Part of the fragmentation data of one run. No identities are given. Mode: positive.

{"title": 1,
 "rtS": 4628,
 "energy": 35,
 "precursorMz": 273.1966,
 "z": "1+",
 "productMz": [144.002, 160.976, 256.183],
 "relInt": [100, 68, 34]}

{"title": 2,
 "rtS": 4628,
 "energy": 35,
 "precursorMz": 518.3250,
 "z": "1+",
 "productMz": [184.054, 185.123, 271.088, 421.500, 433.199, 500.369, 501.495],
 "relInt": [32, 6, 19, 31, 6, 31, 100]}

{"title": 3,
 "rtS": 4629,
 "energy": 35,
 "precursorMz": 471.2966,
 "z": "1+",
 "productMz": [146.945, 157.003, 161.177, 176.982, 182.874, 211.080, 213.251, 217.815, 227.172, 231.197, 235.205, 239.024, 247.177, 259.188, 271.066, 281.257, 301.373, 307.218, 309.306, 325.369, 337.280, 343.402, 384.309, 399.175, 430.150, 435.424, 447.505, 453.363],
 "relInt": [4, 6, 4, 11, 5, 6, 7, 38, 5, 4, 24, 5, 5, 4, 4, 5, 8, 10, 100, 13, 4, 11, 5, 5, 53, 23, 6, 75]}

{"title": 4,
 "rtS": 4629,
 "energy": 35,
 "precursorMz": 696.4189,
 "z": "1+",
 "productMz": [337.192, 355.352, 363.037, 451.440, 462.681, 487.581, 499.677, 516.659, 523.497, 526.311, 538.229, 539.511, 556.250, 564.180, 572.051, 588.144, 616.689, 620.245, 623.932, 636.798, 641.614, 647.227, 659.449, 664.300, 665.274, 677.677, 678.462, 679.350],
 "relInt": [25, 35, 16, 26, 12, 14, 22, 46, 27, 30, 15, 15, 12, 11, 21, 19, 14, 27, 15, 16, 16, 16, 14, 25, 16, 100, 62, 15]}

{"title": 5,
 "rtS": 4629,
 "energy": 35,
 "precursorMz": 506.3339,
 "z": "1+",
 "productMz": [167.181, 175.125, 217.223, 221.233, 223.012, 274.194, 287.302, 289.314, 302.140, 304.219, 359.935, 381.316, 389.258, 411.706, 442.298, 448.299, 474.565, 487.478, 488.391],
 "relInt": [27, 25, 24, 27, 17, 15, 24, 31, 40, 20, 18, 42, 38, 20, 56, 18, 24, 36, 100]}

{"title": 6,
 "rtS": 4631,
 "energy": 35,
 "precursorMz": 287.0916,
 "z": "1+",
 "productMz": [202.945],
 "relInt": [100]}

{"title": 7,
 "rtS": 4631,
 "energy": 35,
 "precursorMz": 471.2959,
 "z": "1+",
 "productMz": [147.060, 175.109, 176.975, 215.180, 217.127, 217.952, 235.271, 241.217, 247.212, 265.183, 271.317, 277.319, 279.094, 299.335, 307.341, 309.275, 325.298, 337.313, 343.318, 351.340, 361.305, 399.391, 417.339, 430.096, 435.315, 445.993, 453.242, 462.118],
 "relInt": [6, 6, 6, 4, 20, 15, 15, 5, 3, 3, 6, 4, 4, 3, 13, 100, 11, 5, 17, 12, 9, 8, 39, 37, 22, 3, 59, 3]}

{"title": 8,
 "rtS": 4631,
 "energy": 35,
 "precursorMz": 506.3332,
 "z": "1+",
 "productMz": [253.189, 255.210, 286.209, 300.943, 349.279, 366.879, 418.784, 432.807, 457.321, 461.394, 462.159, 463.338, 465.450, 488.477, 489.707],
 "relInt": [41, 17, 48, 28, 20, 25, 16, 20, 16, 14, 19, 17, 14, 100, 12]}

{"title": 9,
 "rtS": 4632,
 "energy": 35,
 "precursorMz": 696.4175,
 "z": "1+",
 "productMz": [235.189, 308.211, 309.362, 333.353, 337.360, 355.281, 371.211, 385.314, 448.353, 482.318, 499.546, 502.666, 505.510, 516.952, 521.487, 525.406, 532.097, 534.789, 574.024, 580.154, 597.255, 634.437, 649.982, 654.317, 659.673, 661.431, 677.676, 678.472],
 "relInt": [10, 7, 9, 7, 22, 40, 7, 9, 7, 5, 16, 7, 9, 11, 11, 14, 7, 10, 6, 13, 26, 10, 6, 8, 10, 15, 36, 100]}

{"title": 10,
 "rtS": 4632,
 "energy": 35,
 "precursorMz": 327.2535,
 "productMz": [142.970, 174.963, 213.228, 217.190, 227.202, 235.249, 237.242, 249.292, 250.914, 253.030, 291.278, 309.273],
 "relInt": [3, 4, 5, 18, 4, 34, 3, 7, 17, 5, 4, 100]}

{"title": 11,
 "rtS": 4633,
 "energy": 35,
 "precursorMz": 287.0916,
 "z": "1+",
 "productMz": [202.179, 202.989],
 "relInt": [5, 100]}

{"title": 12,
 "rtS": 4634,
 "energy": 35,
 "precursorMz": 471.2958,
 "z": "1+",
 "productMz": [161.102, 183.149, 185.031, 200.948, 217.241, 217.989, 231.211, 233.239, 235.214, 265.212, 271.246, 277.311, 289.288, 301.365, 307.216, 309.322, 325.342, 343.284, 359.343, 361.407, 379.303, 399.383, 417.372, 430.077, 435.335, 447.949, 453.254],
 "relInt": [4, 4, 4, 5, 31, 9, 5, 7, 24, 3, 4, 4, 8, 5, 5, 100, 10, 16, 3, 10, 7, 9, 33, 21, 31, 3, 45]}

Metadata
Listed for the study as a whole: Petroselinum crispum, blank sample
Instrument: LTQ-FT (Thermo Fisher Scientific)
Sample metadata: tissue: shoot; treatment: cultivation shelf grown; cultivar: Paramount; organism: Petroselinum crispum
Dataset: LC-MS analysis of parsley
